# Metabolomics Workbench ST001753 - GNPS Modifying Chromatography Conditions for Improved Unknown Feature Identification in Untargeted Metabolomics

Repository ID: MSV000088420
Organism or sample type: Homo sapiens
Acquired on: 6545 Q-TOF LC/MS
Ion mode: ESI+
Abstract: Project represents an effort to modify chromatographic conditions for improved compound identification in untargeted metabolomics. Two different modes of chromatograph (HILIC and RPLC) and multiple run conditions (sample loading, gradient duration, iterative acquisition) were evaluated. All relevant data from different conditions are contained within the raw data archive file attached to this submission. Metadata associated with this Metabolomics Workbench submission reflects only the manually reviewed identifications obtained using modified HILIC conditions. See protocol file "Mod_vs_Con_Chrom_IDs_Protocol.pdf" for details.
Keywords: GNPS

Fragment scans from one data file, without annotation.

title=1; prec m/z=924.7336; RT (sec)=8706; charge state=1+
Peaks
856.743|100
924.735|21
857.748|18
915.057|10
90.093|8
856.636|7
118.094|6
90.976|6
604.539|6
603.520|5
549.479|4
833.109|3
341.301|3
577.521|3
520.812|3
109.104|3
131.084|3
858.611|2
855.745|2
720.803|2
652.881|2
END

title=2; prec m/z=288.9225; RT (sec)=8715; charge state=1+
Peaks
90.977|100
165.871|15
130.087|11
95.084|9
279.745|5
253.227|3
END

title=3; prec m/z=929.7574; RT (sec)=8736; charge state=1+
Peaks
46.065|100
929.757|59
226.950|14
498.892|11
648.649|10
616.819|9
289.248|9
660.297|8
47.068|7
909.188|6
499.774|5
794.688|5
158.960|5
268.051|4
909.257|3
589.516|2
END

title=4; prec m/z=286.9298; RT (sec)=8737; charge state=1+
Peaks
164.872|100
210.914|36
254.869|21
134.900|18
166.920|18
198.133|17
128.848|15
210.874|14
159.114|13
90.978|12
84.934|11
180.905|11
116.084|10
55.934|10
168.865|9
148.876|9
194.881|9
165.868|9
120.883|6
254.834|6
120.079|5
112.967|5
END

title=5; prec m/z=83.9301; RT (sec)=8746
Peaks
55.056|100
40.027|94
42.035|88
40.971|84
56.049|44
69.057|38
51.940|25
69.067|12
55.087|7
40.055|3
40.998|3
END

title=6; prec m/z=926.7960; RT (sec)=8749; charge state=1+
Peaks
601.513|100
627.532|82
629.545|56
189.160|33
163.146|23
146.980|22
858.759|18
599.492|17
121.098|15
264.241|14
909.790|14
602.528|13
628.537|13
723.687|11
265.250|11
869.776|11
910.757|11
653.476|10
430.906|10
704.780|10
910.786|8
755.656|7
END

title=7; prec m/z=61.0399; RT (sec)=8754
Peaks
45.053|100
44.012|53
43.028|33
43.019|18
44.038|3
END

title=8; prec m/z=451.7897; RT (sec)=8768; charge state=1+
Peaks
316.797|100
406.788|94
43.018|87
361.793|74
260.863|42
71.084|40
72.089|36
199.816|34
57.068|26
46.066|26
90.975|25
271.797|25
317.796|21
287.796|16
144.101|13
317.368|13
348.827|11
372.781|10
149.018|8
43.044|5
386.817|4
END

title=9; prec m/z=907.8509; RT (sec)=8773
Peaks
74.097|100
75.099|13
806.847|6
305.242|3
830.704|2
221.850|2
566.121|2
614.507|2
END

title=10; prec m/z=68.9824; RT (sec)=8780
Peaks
41.038|100
42.034|68
42.243|11
END

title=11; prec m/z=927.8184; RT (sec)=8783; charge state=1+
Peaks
927.823|100
46.065|90
630.549|87
601.517|51
629.546|45
628.539|38
602.521|36
910.780|30
600.503|27
290.253|21
631.555|20
627.533|18
247.240|13
571.500|12
262.221|12
791.842|12
392.315|12
892.766|11
604.521|10
559.411|10
90.976|10
669.585|9
END

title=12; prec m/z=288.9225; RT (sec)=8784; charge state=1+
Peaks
90.976|100
112.969|19
182.900|19
226.895|16
164.873|16
138.878|15
198.898|12
210.912|11
243.137|11
179.869|10
254.226|10
166.870|10
256.262|10
180.863|9
73.064|9
106.087|8
159.081|7
166.923|7
112.991|5
159.016|4
93.071|3
138.922|2
END

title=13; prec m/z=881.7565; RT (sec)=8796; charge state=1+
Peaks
881.755|100
46.065|22
226.950|4
745.849|3
677.780|3
600.493|2
404.919|2
47.069|2
90.976|1
577.504|1
440.770|1
579.503|1
606.532|1
541.747|1
627.526|1
713.552|1
383.993|1
591.893|1
676.839|1
END

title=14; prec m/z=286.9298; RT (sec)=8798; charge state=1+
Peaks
164.871|100
210.912|57
171.862|50
165.874|49
166.890|32
112.966|30
180.904|27
168.871|26
135.118|20
167.053|16
181.874|16
182.879|15
150.893|15
180.864|14
105.991|13
119.082|13
120.883|13
127.956|11
259.172|11
181.897|9
211.130|9
151.896|8
END

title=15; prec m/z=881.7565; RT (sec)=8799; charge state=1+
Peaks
881.752|100
46.066|28
90.976|11
843.099|8
577.522|7
175.091|7
848.405|5
336.928|3
578.808|3
850.519|3
599.385|3
625.495|2
115.078|2
451.323|2
600.841|2
226.226|2
187.227|1
600.171|1
581.513|1
611.494|1
746.536|1
END

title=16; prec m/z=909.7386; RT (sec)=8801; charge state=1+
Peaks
909.733|100
74.096|17
438.184|6
628.532|6
649.512|4
111.113|4
739.805|3
90.977|3
875.496|3
626.468|3
627.515|3
515.887|3
158.963|3
575.489|2
45.044|2
683.470|2
884.543|1
775.617|1
810.816|1
438.229|1
END

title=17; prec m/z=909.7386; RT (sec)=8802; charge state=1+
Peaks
909.734|100
226.950|30
74.096|20
876.018|16
649.517|10
283.021|10
789.515|9
502.786|8
509.133|6
814.659|5
621.795|4
634.879|3
566.890|2
839.490|2
317.211|2
288.918|2
667.533|1
774.838|1
686.663|1
524.468|1
227.022|1
876.132|1
END

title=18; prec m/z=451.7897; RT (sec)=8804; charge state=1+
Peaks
363.170|100
317.796|93
316.794|92
248.146|89
133.082|86
369.800|76
155.069|75
360.814|74
361.785|67
272.800|59
374.853|58
328.789|58
406.792|56
262.853|51
317.381|45
271.790|44
274.791|37
405.373|31
100.106|31
247.926|31
407.789|30
317.942|28
END

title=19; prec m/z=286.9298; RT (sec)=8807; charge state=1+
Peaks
164.872|100
164.906|23
184.861|19
180.901|17
116.033|17
120.883|12
169.866|10
51.942|10
212.933|8
134.898|8
210.917|7
180.866|6
194.885|6
64.978|6
226.987|6
148.874|6
226.870|5
88.977|5
112.084|5
85.102|4
171.862|4
112.969|4
END

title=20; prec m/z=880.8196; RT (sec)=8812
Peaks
46.066|100
64.978|8
566.891|7
627.526|7
880.828|6
482.848|6
608.865|6
279.226|5
540.891|5
167.145|4
472.891|4
205.188|4
786.840|4
575.510|3
862.520|3
618.854|3
770.654|3
855.993|3
812.494|3
554.130|2
570.878|2
END

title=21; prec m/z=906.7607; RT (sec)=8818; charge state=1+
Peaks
906.760|100
74.096|17
599.504|1
628.533|1
556.994|1
627.528|1
650.510|1
430.914|1
57.071|1
85.100|1
720.057|1
627.483|1
601.058|1
862.006|1
END

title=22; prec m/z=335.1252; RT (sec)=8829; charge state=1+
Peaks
335.122|100
93.068|73
287.265|56
259.994|50
166.869|34
303.162|26
228.825|18
226.885|13
289.717|12
125.091|12
156.031|6
166.895|4
END

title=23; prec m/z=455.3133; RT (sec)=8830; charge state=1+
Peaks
455.315|100
119.086|11
319.794|10
437.194|10
264.858|7
188.037|5
171.007|5
318.996|4
254.050|4
158.959|3
274.797|3
275.801|3
320.792|3
305.159|2
222.926|2
211.089|1
315.692|1
386.982|1
219.180|1
END

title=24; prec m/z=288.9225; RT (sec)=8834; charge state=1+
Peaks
90.976|100
270.150|71
220.960|61
184.878|46
165.874|39
52.947|35
87.099|35
166.868|33
180.891|33
51.940|31
158.863|24
95.047|22
246.183|13
226.241|13
112.969|11
149.098|11
204.015|9
220.999|5
110.972|5
150.098|5
81.995|4
182.900|3
END

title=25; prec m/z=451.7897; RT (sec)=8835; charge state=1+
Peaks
271.788|100
316.799|87
361.796|53
317.787|41
406.793|38
343.264|38
283.150|34
369.801|25
253.948|23
416.357|23
357.802|9
101.060|8
377.780|8
355.824|7
337.879|7
337.269|6
361.845|5
287.797|5
END

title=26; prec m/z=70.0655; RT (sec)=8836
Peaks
70.065|100
42.035|90
44.050|35
43.038|31
68.049|26
END

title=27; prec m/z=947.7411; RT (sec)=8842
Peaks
947.746|100
430.906|6
651.543|6
810.606|6
778.000|4
304.996|4
311.301|4
879.490|4
420.883|3
123.117|3
540.884|2
702.957|2
788.864|2
931.655|2
811.841|1
676.745|1
785.903|1
200.971|1
763.654|1
305.031|1
879.582|1
811.604|1
END

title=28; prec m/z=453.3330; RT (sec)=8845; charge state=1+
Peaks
187.035|100
318.789|76
363.786|68
408.787|42
453.332|36
243.132|15
319.802|13
90.975|12
379.787|11
228.792|9
85.063|9
261.081|9
64.978|8
255.052|7
273.788|7
408.376|7
317.796|5
408.742|5
393.246|4
245.921|4
364.372|4
318.711|4
END

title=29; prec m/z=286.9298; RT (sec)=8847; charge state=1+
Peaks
164.873|100
210.912|16
180.903|13
168.870|9
51.940|8
180.866|7
82.958|7
59.069|7
114.985|6
184.862|6
120.880|5
196.867|5
148.877|5
150.890|5
166.922|5
113.970|5
226.908|5
228.086|4
243.170|4
140.909|4
211.916|4
227.866|4
END

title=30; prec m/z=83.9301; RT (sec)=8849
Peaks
67.042|100
51.940|75
68.038|61
54.937|51
56.049|40
56.057|31
55.944|24
51.975|3
END

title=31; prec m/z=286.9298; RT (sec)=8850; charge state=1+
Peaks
164.872|100
194.885|26
182.917|26
150.891|25
112.969|24
196.898|17
166.922|16
123.056|15
43.055|11
196.044|11
120.879|11
243.104|10
180.902|8
210.872|8
164.907|8
96.088|7
64.976|7
210.968|6
98.953|5
228.922|4
255.864|4
168.869|3
END

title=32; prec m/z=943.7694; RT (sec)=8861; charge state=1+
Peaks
943.772|100
675.537|13
577.519|12
921.768|11
808.624|11
226.949|11
776.390|9
780.710|9
740.944|8
527.690|8
293.173|7
576.857|7
808.578|7
807.569|6
903.480|6
755.809|5
876.920|5
200.952|4
875.548|4
807.618|4
562.963|4
398.886|4
END

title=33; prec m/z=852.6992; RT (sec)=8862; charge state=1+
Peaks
852.695|100
579.520|40
552.509|29
578.518|16
553.511|12
577.507|11
502.850|10
57.069|9
550.494|8
551.503|7
187.030|7
314.275|7
46.067|6
146.980|6
835.764|5
184.070|5
240.235|5
606.451|4
453.839|4
362.925|4
571.361|4
138.132|4
END

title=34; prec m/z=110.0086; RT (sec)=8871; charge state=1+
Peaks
68.982|100
94.026|34
83.059|26
67.054|17
69.004|5
END

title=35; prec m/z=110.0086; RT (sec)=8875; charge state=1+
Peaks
68.983|100
108.083|30
81.056|23
64.995|15
56.049|15
67.040|14
56.064|3
END

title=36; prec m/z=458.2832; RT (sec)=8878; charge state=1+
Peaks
100.112|100
188.889|86
64.976|78
155.097|77
401.085|76
425.821|69
341.174|57
367.803|51
389.964|40
138.062|33
222.150|32
153.126|31
223.907|29
339.193|25
408.071|20
382.036|18
409.336|18
342.149|12
117.955|10
335.836|4
155.144|3
END

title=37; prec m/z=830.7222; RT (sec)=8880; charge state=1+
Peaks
830.713|100
226.950|9
191.107|8
415.349|8
739.535|6
158.961|5
284.095|5
771.482|5
336.922|5
693.990|4
563.402|4
566.418|3
796.486|3
184.067|3
299.127|3
766.613|3
535.218|3
205.084|3
539.051|2
540.397|2
248.887|2
564.408|2
END

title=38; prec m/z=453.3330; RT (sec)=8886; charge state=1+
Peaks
187.036|100
408.788|38
318.788|36
453.331|21
363.788|21
273.794|12
223.096|10
425.788|9
172.861|9
379.780|9
262.858|6
271.895|6
274.799|6
188.041|6
319.798|6
289.784|4
90.972|4
91.981|3
156.988|3
64.977|3
175.909|3
349.048|3
END

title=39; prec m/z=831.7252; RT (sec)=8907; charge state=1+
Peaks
831.717|100
415.355|33
151.075|24
401.367|10
772.496|9
177.089|8
226.947|8
175.110|7
489.202|6
298.117|5
135.079|4
163.071|4
560.525|4
416.695|3
97.099|3
551.395|3
221.123|3
773.519|3
559.101|3
219.135|3
610.818|3
431.344|3
END

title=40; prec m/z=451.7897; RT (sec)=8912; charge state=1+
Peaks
406.786|100
187.035|78
316.795|66
256.140|56
339.239|39
375.917|38
377.782|28
81.068|23
318.075|21
271.297|20
149.022|20
71.085|19
90.976|19
271.801|16
317.288|16
260.861|15
361.784|14
317.789|10
451.789|8
406.899|2
END

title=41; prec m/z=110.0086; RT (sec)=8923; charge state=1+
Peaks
68.983|100
83.060|41
55.934|40
95.071|36
94.026|29
94.040|7
55.952|6
69.932|4
65.039|2
83.096|2
END

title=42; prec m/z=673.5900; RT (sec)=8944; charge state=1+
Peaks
673.591|100
101.060|9
582.344|4
627.359|3
655.628|2
64.975|2
431.026|1
574.474|1
624.442|1
366.937|1
441.297|1
627.414|1
END

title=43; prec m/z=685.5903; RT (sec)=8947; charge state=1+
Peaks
685.589|100
303.225|21
261.254|8
295.099|7
304.225|6
676.804|6
123.116|5
571.780|4
278.896|4
469.327|4
247.237|4
667.724|4
413.881|3
355.077|2
231.212|2
342.024|2
445.183|2
565.069|2
346.881|1
639.145|1
547.835|1
430.099|1
END

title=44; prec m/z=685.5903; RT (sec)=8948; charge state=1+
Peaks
685.589|100
303.225|23
402.144|7
431.086|4
357.066|4
465.216|3
530.877|3
303.684|2
430.067|2
414.872|2
429.086|2
429.519|1
184.068|1
430.095|1
468.830|1
END

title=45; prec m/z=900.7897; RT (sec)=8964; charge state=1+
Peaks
579.542|100
203.175|88
627.540|62
599.499|61
226.949|46
97.100|39
171.116|38
287.231|38
601.504|32
243.206|32
603.522|30
686.606|25
259.242|25
269.228|25
724.766|24
883.779|22
600.503|21
107.087|20
580.529|19
69.068|19
64.969|17
362.919|12
END

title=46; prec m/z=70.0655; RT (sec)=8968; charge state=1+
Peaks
70.065|100
41.038|83
41.997|40
43.051|5
END

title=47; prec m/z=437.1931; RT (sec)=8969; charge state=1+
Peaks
437.193|100
64.977|17
57.069|10
153.867|7
220.935|5
238.078|3
209.118|3
408.450|2
90.979|2
65.008|1
END

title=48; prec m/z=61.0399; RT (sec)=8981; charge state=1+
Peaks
44.013|100
44.050|36
45.048|20
43.017|18
46.064|11
END

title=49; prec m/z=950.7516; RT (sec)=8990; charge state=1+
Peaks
882.756|100
883.757|16
90.091|13
603.529|7
744.687|3
74.060|3
881.741|3
269.222|3
883.277|2
882.528|2
583.833|2
END

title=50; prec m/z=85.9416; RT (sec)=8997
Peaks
41.040|100
69.072|66
40.970|50
56.934|42
58.065|42
56.965|37
END

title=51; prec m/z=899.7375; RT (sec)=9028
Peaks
899.739|100
579.529|20
627.526|11
832.583|8
269.227|7
203.178|6
849.823|5
74.096|4
599.503|4
387.074|4
601.513|4
481.346|4
158.965|3
226.950|3
473.898|3
287.237|3
831.568|3
648.497|3
260.209|2
376.964|2
628.856|2
133.099|2
END

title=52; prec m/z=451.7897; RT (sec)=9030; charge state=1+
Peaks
172.881|100
383.298|59
410.128|53
81.069|50
100.075|42
103.040|41
97.098|41
58.072|38
287.791|37
406.775|36
406.797|35
361.795|34
384.072|26
317.801|19
316.798|19
272.810|18
64.977|17
109.103|16
373.796|12
133.082|10
348.853|8
383.364|3
END

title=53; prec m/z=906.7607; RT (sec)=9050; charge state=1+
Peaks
46.065|100
906.760|86
47.069|12
605.547|9
45.045|4
607.565|4
283.013|3
633.586|3
606.543|3
702.854|2
END

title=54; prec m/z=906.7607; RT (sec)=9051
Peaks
46.066|100
906.758|70
47.068|12
605.543|11
607.572|7
END

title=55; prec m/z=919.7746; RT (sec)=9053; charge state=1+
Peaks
919.768|100
60.081|56
60.057|12
403.210|7
226.945|5
577.526|5
294.032|5
420.424|4
90.976|4
639.532|4
706.977|3
884.730|3
716.815|3
618.545|3
751.692|2
852.944|2
828.537|2
615.537|2
783.575|2
200.953|2
888.810|1
534.963|1
END

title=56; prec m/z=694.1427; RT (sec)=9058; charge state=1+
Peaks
694.136|100
166.087|27
46.065|18
137.021|16
489.804|15
225.876|15
506.047|12
559.489|11
302.216|10
64.977|9
370.350|8
80.947|8
115.115|7
600.099|7
279.235|6
200.952|5
218.920|5
617.700|3
632.979|3
369.336|3
559.034|3
663.452|2
END

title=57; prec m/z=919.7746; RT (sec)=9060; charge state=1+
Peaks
919.766|100
60.081|72
61.084|17
60.054|13
577.508|9
783.814|9
97.099|6
577.438|6
603.533|5
617.538|5
166.155|4
841.578|3
639.530|3
606.540|3
226.949|2
785.096|2
637.518|2
359.253|2
904.407|2
END

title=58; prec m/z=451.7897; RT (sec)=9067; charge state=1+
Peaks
316.794|100
406.796|85
149.020|82
100.113|55
90.975|47
116.891|40
361.800|39
272.803|38
187.038|28
407.790|27
64.977|26
299.867|22
318.789|19
325.847|18
317.805|17
149.052|6
187.224|3
273.098|3
END

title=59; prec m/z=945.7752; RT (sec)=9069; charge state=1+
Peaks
86.098|100
945.770|39
88.074|31
742.788|25
523.088|24
88.114|23
808.580|20
294.030|19
914.499|18
664.844|14
673.797|13
672.629|13
309.127|12
617.728|12
742.818|12
766.962|10
834.593|9
896.187|9
818.829|8
809.811|8
702.076|7
810.592|7
END

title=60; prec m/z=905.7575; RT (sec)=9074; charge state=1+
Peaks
46.066|100
905.754|54
47.066|3
END
